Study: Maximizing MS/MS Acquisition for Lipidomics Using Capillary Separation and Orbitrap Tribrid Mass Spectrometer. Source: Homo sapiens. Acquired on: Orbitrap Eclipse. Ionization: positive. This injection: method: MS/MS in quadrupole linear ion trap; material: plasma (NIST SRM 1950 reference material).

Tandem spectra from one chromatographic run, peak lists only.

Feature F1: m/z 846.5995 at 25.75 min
strong (>30%): 184.0860
medium (5-30%): 196.0040 86.1220 185.0450 462.3460
weak (<5%): 244.0471

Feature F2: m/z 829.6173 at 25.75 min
strong (>30%): 646.6041 184.0800 770.5110
medium (5-30%): 86.1021 147.0380 771.0341 624.5571
weak (<5%): 645.4880 125.0720

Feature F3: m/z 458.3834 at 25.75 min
strong (>30%): 127.0830 308.2361 181.0180
medium (5-30%): 202.9210 199.0401 109.1070 203.2590 152.9310 88.0530 139.0110 184.9801 56.9751 402.2201 123.0360 71.0410 387.2090 311.2801
weak (<5%): 121.0201

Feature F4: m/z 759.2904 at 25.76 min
strong (>30%): 184.0811
medium (5-30%): 185.0040 185.9991
weak (<5%): 86.1230

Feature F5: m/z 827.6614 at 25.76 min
strong (>30%): 184.0630 645.4650
medium (5-30%): 86.0600 146.9161 769.4320 623.4330 769.7380
weak (<5%): 185.1210

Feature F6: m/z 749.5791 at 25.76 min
strong (>30%): 184.0891 386.2090 185.0600
medium (5-30%): 385.2730 186.0930 364.1421 749.5830 365.2470
weak (<5%): 732.0520 146.9401 95.0321 625.5640 86.0800

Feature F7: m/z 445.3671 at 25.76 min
strong (>30%): 203.1840 359.0230 204.1200
medium (5-30%): 185.1200 73.0041 91.0310 139.1040 71.0331 148.9830 167.0450 186.1340 340.9530 56.9580 225.0250 223.0910 325.0140 140.1380 121.1411

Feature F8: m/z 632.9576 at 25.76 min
strong (>30%): 508.9120 382.7250 466.7640 424.9341 551.2510 550.8980
medium (5-30%): 354.7710 439.8681 426.0540 337.1640 397.7681 509.2691 523.8320 396.8200 398.9800 481.8020 398.2921 243.2590

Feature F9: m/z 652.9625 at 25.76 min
strong (>30%): 553.9520 511.9840 581.1890 526.8381 427.7541 637.3210 470.0131
medium (5-30%): 586.0740 384.6850 386.0181 357.6731 441.7840 484.9580 525.1170 385.0230 442.6551 469.2470 356.7171

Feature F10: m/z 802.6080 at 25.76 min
strong (>30%): 184.0390
medium (5-30%): 184.9810 619.5030 802.5970 86.0920 186.1200 386.1991
weak (<5%): 743.6170 125.0360

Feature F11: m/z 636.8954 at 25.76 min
strong (>30%): 472.9030 358.7520 514.8080 97.0970 486.9781 513.7161 620.5530 471.1310 585.5830 446.0940 69.0221 414.4310 368.3430 541.6121 621.0891 549.0911 488.1100 83.0020

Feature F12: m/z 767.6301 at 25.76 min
strong (>30%): 183.9300
weak (<5%): 502.3920 627.5731

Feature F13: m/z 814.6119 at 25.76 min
strong (>30%): 184.0401 186.0370 185.0271
medium (5-30%): 755.5920 631.5731 146.9961 187.0400

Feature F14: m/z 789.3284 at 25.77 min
strong (>30%): 184.0760 730.5030 312.2770 606.5510 86.0950
medium (5-30%): 147.0180 772.4120 185.0310 648.5800 186.1180 311.3090 584.5681 490.1140 626.4950 268.1580 104.1401 82.9180 648.2200

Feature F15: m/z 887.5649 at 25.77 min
strong (>30%): 184.1431 627.5820 341.3730
medium (5-30%): 94.9940 185.0890 841.6200 628.1220 81.0640 85.0360 604.4100 243.0801 490.3011 283.9800 504.5160 98.9130 271.0531 111.0380 395.3771

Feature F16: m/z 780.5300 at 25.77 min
strong (>30%): 184.0860 598.5941
medium (5-30%): 722.5391 146.9321 185.0520 576.5770 597.6210

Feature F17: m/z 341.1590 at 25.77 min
strong (>30%): 73.0161 99.0611 325.0020
medium (5-30%): 54.9181 56.9980 70.9691 109.0921 323.3210 110.9750 94.9750
weak (<5%): 285.2410 225.1980

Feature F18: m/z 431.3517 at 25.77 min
strong (>30%): 167.0681 431.3510 165.0570 360.9540 150.9810
medium (5-30%): 207.0400 56.9990 193.0630 95.1091 166.1090 71.0830 73.0030 133.0061 81.0500 203.0780 179.0380 83.1080 413.4500

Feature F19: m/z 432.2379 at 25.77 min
strong (>30%): 119.0280 71.0190 120.0990 98.9970 167.0850 149.0230 135.0900
medium (5-30%): 57.0110 111.0420 97.0601 83.0361 141.1091 150.9391 68.9821 135.9601 123.1060 177.1021 211.0021

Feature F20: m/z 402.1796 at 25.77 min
strong (>30%): 226.9980 297.0530 223.0851 224.9930 99.0560 301.0370 166.9770 221.0901
medium (5-30%): 239.1180 299.0330 225.9680 241.1730 149.0910 240.8650 229.0741 91.0210 169.0900 295.2451

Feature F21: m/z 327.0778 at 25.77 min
strong (>30%): 221.0340 239.0020 225.0920
medium (5-30%): 99.0400 227.0560 153.0411 73.0200 234.0851 252.0060
weak (<5%): 97.0660 111.0990 230.0980 169.2050

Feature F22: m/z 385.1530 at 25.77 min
strong (>30%): 226.9630 224.9400 239.1350 241.1060
medium (5-30%): 301.0700 223.0990 228.9540 225.9470 91.0441 299.0001 149.0230 151.0040 166.8930 298.0950 331.3310 240.0341 99.0220 227.9201

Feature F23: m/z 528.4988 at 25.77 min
strong (>30%): 184.0620 104.0841 86.0540 85.1120
medium (5-30%): 510.4300 387.2740 472.2790 162.9991 97.1210 475.4090 493.4151 111.0190 133.1521 89.0831 124.9761 56.9850 469.2030 311.2851

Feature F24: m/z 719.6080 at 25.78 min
strong (>30%): 184.0930
medium (5-30%): 597.5520 185.1051 186.0901 146.9160 575.5170

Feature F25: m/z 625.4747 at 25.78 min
strong (>30%): 81.0770 91.0490 71.0640 239.2180 569.3770 109.1480 93.0471 67.0161 119.1021 105.1040 83.0510 79.0910 133.0480 131.1671 123.1111 313.2560 69.0360 203.1430

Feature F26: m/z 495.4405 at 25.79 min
strong (>30%): 95.0861 57.0550 109.1320 71.0561 81.0181 123.0620 183.0401 97.0750
medium (5-30%): 211.1380 66.9290 137.0750 183.9220 239.1791 382.9440 439.2350 165.0710 383.3430 125.0920

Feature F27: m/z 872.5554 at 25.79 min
strong (>30%): 813.4730 162.8720 86.0881 689.5651
medium (5-30%): 589.9150 184.0791 264.1571 284.0020 267.9691 651.5780 252.1580 492.4050 284.3250 512.1421
weak (<5%): 283.1780

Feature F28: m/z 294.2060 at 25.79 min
strong (>30%): 221.0440 160.9890 203.0460
medium (5-30%): 56.9831 165.0300 156.9800 101.0870 123.0810 175.0180 171.1101 238.0571 102.0510
weak (<5%): 277.3370 179.0600 248.1561

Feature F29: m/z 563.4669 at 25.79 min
strong (>30%): 237.1940 209.1420
medium (5-30%): 293.2060 507.4630 236.8310
weak (<5%): 265.2271 82.9411

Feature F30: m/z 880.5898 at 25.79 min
strong (>30%): 699.6271
medium (5-30%): 823.6020 146.9401 183.9951 677.6860 308.1090 700.1650
weak (<5%): 699.2211 504.3600

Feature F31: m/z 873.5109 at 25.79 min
strong (>30%): 184.0600 85.9881 815.6191 464.3360 502.4570 691.7480 492.3330 691.3741 162.8820 104.0910
medium (5-30%): 242.0710 286.0540 558.2130 379.1590 86.9720 495.1581 304.2530 293.0100

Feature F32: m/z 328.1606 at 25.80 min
strong (>30%): 239.0700 328.1640 221.1410 225.0840
medium (5-30%): 98.9781 56.9850 73.0011 91.0500 234.0600 71.0460 227.0310
weak (<5%): 220.7590 202.1050

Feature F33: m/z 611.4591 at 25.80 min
strong (>30%): 555.4440 499.3160
medium (5-30%): 356.0910 443.1940 354.9880 68.9861 97.1241 83.0530

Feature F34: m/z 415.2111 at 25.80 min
strong (>30%): 119.0891 120.0630
medium (5-30%): 346.0580 129.0390 91.0650 150.9081
weak (<5%): 71.0951 202.2490

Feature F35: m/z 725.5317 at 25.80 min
strong (>30%): 543.5560 667.4741
medium (5-30%): 183.9940 585.5230 542.4030 70.9941 666.4850 146.9150
weak (<5%): 528.5860 549.2790

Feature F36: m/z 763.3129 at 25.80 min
strong (>30%): 286.3290 184.0450
medium (5-30%): 746.2900 185.0360
weak (<5%): 186.0730

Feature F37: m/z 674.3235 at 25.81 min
strong (>30%): 315.3181 314.3630
medium (5-30%): 184.0941

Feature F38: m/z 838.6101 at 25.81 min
strong (>30%): 184.0690 186.0361 185.0610
medium (5-30%): 187.0291 86.1141

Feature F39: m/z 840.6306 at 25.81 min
strong (>30%): 184.0700 186.0730 87.0841 185.1140
medium (5-30%): 86.0831 187.1290 781.5591 657.6530 478.2780 147.0711

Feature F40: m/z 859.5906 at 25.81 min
strong (>30%): 676.5870 675.5380
medium (5-30%): 184.0670 800.6191 674.5720 146.9440 86.0680 654.5681
weak (<5%): 677.1520 653.5930 87.0400

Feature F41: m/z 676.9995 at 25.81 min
strong (>30%): 316.3521 552.0421 383.7021 509.8830 467.6900 355.8141 425.8810
medium (5-30%): 440.7150 525.0881 398.9730 483.0000 524.7290 468.1201 424.7750 439.7391 482.5310 370.6710 314.3790

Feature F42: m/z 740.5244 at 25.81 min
strong (>30%): 184.0370
medium (5-30%): 185.0410 599.5291 681.4761 313.2960 186.0611
weak (<5%): 86.0411 535.5560 557.4930

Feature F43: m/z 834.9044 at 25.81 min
strong (>30%): 183.8700
medium (5-30%): 183.2210 524.4250 99.8940 506.4410
weak (<5%): 550.4130 651.5840

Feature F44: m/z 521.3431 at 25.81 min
strong (>30%): 184.0950
medium (5-30%): 185.0380 503.3340 105.0450 465.1811 465.5120 223.1000 299.1020 85.9961 102.1110 265.2670
weak (<5%): 283.1151

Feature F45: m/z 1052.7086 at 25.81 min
strong (>30%): 548.5560 264.1440 236.1380
medium (5-30%): 530.5920 282.3291 254.2650 121.0850 651.8901 673.4500 675.6170 266.2860 1052.7030 312.3450
weak (<5%): 549.4490 518.4690 475.3511 451.9330

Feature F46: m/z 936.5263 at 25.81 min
strong (>30%): 506.4240 550.2761 86.0420 184.0480 242.0070 285.9920
medium (5-30%): 447.2530 651.5920 562.3970 550.7241 195.1180 258.0590 190.8660 259.7680 202.8961 160.9230 645.8970 162.9290

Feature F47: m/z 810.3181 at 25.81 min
strong (>30%): 184.0221
medium (5-30%): 87.0330 88.0861
weak (<5%): 496.4190

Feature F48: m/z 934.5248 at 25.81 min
strong (>30%): 308.0780 104.0790 267.9890 183.9891
medium (5-30%): 283.9071 454.2670 501.1911 560.3180 518.2990 506.2451 85.9960 392.9550 592.0030 590.2841 287.9750 535.3420 761.5530 550.1750

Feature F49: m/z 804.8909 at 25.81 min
strong (>30%): 184.0721 621.5640
medium (5-30%): 745.5421 86.0490 147.0140

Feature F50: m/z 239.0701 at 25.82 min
strong (>30%): 221.0930 90.9891 44.9400 105.0210 56.9740 72.9820
medium (5-30%): 123.0700 108.9881 163.0530 58.9880 81.0830 68.9071 133.1790 97.0530 165.0401 85.0950 71.0341 211.0570

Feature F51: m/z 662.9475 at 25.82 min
strong (>30%): 514.8361 499.8530 457.9810 541.8781 623.8120 472.5710 541.5181 528.7531 513.7630 415.4821 555.9020
medium (5-30%): 428.2990 430.1071 590.7110 498.7300 402.7570 512.4960 417.6710

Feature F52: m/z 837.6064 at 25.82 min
strong (>30%): 184.1860 184.9970
medium (5-30%): 186.0060

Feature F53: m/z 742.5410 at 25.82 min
strong (>30%): 183.9750
medium (5-30%): 601.5560 502.4171 480.3760

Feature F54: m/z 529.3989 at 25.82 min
strong (>30%): 184.0970 104.0601
medium (5-30%): 473.3271 511.4571

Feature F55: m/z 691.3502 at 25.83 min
strong (>30%): 315.3690 184.0901 314.3560 675.3831

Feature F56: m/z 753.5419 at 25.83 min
strong (>30%): 184.0560 185.0300

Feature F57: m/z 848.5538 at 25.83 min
strong (>30%): 184.0641 198.1300 162.9091 790.5140
medium (5-30%): 86.0031 666.5460 185.0510 628.5660 199.0530 87.0740
weak (<5%): 225.0801 186.1210 550.2681

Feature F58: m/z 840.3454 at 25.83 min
strong (>30%): 184.1070 87.0160 184.9971 186.0271
medium (5-30%): 187.0211 657.6620 86.0471 395.0020 527.1821 781.4820 188.1500
weak (<5%): 781.1630

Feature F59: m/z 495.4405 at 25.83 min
strong (>30%): 184.0161
medium (5-30%): 478.3420
weak (<5%): 86.1001

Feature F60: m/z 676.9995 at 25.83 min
strong (>30%): 315.2701 314.3520
medium (5-30%): 675.4140 551.0120

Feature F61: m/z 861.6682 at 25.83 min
strong (>30%): 184.1060
medium (5-30%): 185.0591 86.0880 550.2910 186.0290 603.5040 551.3641
weak (<5%): 506.5200

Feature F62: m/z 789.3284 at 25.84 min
strong (>30%): 731.5170 184.0721 607.6030 146.9561
medium (5-30%): 86.0640 585.5520 95.1270
weak (<5%): 81.0490

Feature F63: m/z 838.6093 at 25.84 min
strong (>30%): 184.0580 185.0421
medium (5-30%): 186.1030 187.1290

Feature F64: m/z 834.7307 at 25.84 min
strong (>30%): 524.4480 99.8520 506.4350 550.4070 99.0380 651.6650 126.0650 105.0710 97.9440
medium (5-30%): 124.8670 568.3680 341.3061 105.9040 185.9620 447.3330 119.8350
weak (<5%): 491.3160

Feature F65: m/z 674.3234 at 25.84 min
strong (>30%): 316.3250 315.3281 184.1030
medium (5-30%): 185.1200 551.9360 383.8651 509.8880 315.8530

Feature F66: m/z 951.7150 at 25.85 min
strong (>30%): 184.0320
medium (5-30%): 324.8971 595.1790 502.4761 240.1011 550.2281 103.9911 329.7681 280.9340 314.9481 381.0821 296.8300 119.9161 834.7010 905.6371 347.2500 265.1900 562.0831

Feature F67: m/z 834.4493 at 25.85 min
strong (>30%): 183.9140 86.9460
medium (5-30%): 126.1520 183.1800

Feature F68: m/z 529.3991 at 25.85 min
strong (>30%): 184.0201 104.0600
medium (5-30%): 185.1030 512.4350 105.0890 495.5270 285.2870 264.2130 474.3050 102.1341 369.2710
weak (<5%): 257.1831

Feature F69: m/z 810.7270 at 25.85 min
strong (>30%): 183.9121
medium (5-30%): 88.0130 126.1180 104.9670

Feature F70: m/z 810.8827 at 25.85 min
strong (>30%): 183.8530 87.0570
medium (5-30%): 183.1620 496.4060
weak (<5%): 104.9080

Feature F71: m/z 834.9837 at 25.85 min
strong (>30%): 183.9740

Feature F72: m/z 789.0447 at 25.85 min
strong (>30%): 184.0511 312.1580
medium (5-30%): 772.3780 311.2240 186.0931 490.0560 570.4070 163.0830 279.2501 184.8900 771.9380 86.0830 81.0601 68.9950 245.9140 266.2830 95.0610 96.1120

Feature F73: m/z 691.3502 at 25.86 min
strong (>30%): 184.0710 316.3690
medium (5-30%): 676.2430 185.0600 550.9520
weak (<5%): 315.0430

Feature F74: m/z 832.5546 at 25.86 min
strong (>30%): 650.5740 774.5760 147.0531
medium (5-30%): 184.1180 628.5931 86.0810 649.5490
